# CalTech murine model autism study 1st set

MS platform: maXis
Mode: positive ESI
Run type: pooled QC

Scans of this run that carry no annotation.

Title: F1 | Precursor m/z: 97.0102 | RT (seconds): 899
# MZ, Relative
77.9993, 0.08
86.0065, 0.09
87.0044, 1.00
90.9479, 0.09
95.0120, 0.04

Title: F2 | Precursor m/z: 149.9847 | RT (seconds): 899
# MZ, Relative
78.9533, 0.08
90.9487, 0.14
97.9723, 0.08
102.9342, 0.12
104.0512, 0.08
108.9630, 0.12
113.9452, 0.11
113.9630, 0.42
114.9598, 0.09
117.9331, 0.08
117.9450, 0.09
122.9688, 0.08
124.9754, 0.08
126.9715, 1.00
127.9752, 0.08
128.0184, 0.15
129.0191, 0.12
130.9674, 0.15
132.1015, 0.12
134.9178, 0.10
134.9967, 0.09
137.9767, 0.15
140.9508, 0.71
141.9459, 0.27
142.9489, 0.08
144.9839, 0.58
145.9707, 0.16
146.9732, 0.18

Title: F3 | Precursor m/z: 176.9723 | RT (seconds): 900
# MZ, Relative
84.9389, 0.07
84.9596, 0.31
90.9494, 0.08
91.0530, 0.08
102.9588, 0.13
113.9622, 0.20
114.9698, 0.29
115.9249, 0.07
115.9799, 0.25
116.9721, 0.08
118.9428, 0.11
125.9648, 0.07
128.9499, 0.17
132.9572, 0.08
133.9890, 0.11
134.9573, 1.00
141.9573, 0.18
141.9956, 0.09
149.0070, 0.09
150.9516, 0.10
152.8671, 0.07
152.9676, 0.38
154.9744, 0.09
158.0087, 0.10
158.9521, 0.09
159.9688, 0.14
162.9774, 0.11
168.9295, 0.08

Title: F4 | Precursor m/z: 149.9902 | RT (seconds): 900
# MZ, Relative
82.0684, 0.10
97.0067, 0.10
98.0838, 0.10
107.0824, 0.17
111.9694, 0.18
113.9611, 0.12
114.9729, 0.12
117.9351, 0.10
121.0870, 0.11
122.9582, 0.18
124.9762, 0.11
126.9325, 0.08
126.9703, 0.55
127.9686, 0.10
128.0226, 0.11
128.9517, 0.16
128.9758, 0.08
130.9616, 0.23
131.9753, 0.30
132.9693, 0.12
134.9508, 0.13
134.9935, 0.10
136.9926, 0.11
138.9536, 0.10
140.9519, 1.00
141.9527, 0.45
142.9902, 0.10
143.9491, 0.10

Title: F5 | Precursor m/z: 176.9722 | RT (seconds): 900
# MZ, Relative
79.0207, 0.13
84.9593, 0.38
90.9498, 0.09
91.0515, 0.09
97.9694, 0.12
102.9698, 0.10
107.9491, 0.12
113.9625, 0.10
114.9664, 0.08
115.9782, 0.26
116.9293, 0.08
124.9639, 0.08
131.9716, 0.07
134.9571, 1.00
141.9578, 0.21
150.9501, 0.27
151.9397, 0.10
151.9740, 0.08
152.9674, 0.66
153.9611, 0.15
154.9589, 0.09
156.9866, 0.09
157.9771, 0.09
158.9585, 0.14
159.9684, 0.19
165.9923, 0.11
168.9586, 0.16
176.9716, 0.08

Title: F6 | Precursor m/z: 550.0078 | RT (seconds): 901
# MZ, Relative
74.9321, 0.06
113.9596, 0.05
115.9596, 0.24
133.9693, 0.11
149.9476, 0.05
151.9805, 0.08
175.9927, 0.06
185.9501, 0.06
234.9455, 0.04
247.9319, 0.22
299.9182, 0.05
319.9366, 0.06
320.9173, 0.06
340.9110, 0.05
433.9373, 0.06
451.9464, 0.05
470.9831, 0.20
479.7563, 0.05
526.0103, 0.06
526.4957, 0.08
526.9924, 1.00
527.4939, 0.20
527.9908, 0.14
528.4991, 0.07
536.9908, 0.10
538.0018, 0.05
538.5009, 0.07
538.9986, 0.04

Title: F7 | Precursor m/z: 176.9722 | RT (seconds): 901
# MZ, Relative
82.0648, 0.06
84.9610, 0.09
101.0006, 0.06
104.9602, 0.07
114.9719, 0.18
117.9290, 0.06
120.9569, 0.06
125.0059, 0.09
127.9878, 0.06
128.9514, 0.11
131.9767, 0.10
132.9607, 0.17
133.9526, 0.09
134.1010, 0.07
134.9564, 1.00
135.0044, 0.06
135.9446, 0.15
137.9453, 0.06
141.9587, 0.16
142.9448, 0.07
150.9344, 0.07
150.9522, 0.20
152.9374, 0.10
152.9686, 0.59
153.9629, 0.07
158.9638, 0.10
159.9676, 0.21
160.9585, 0.06
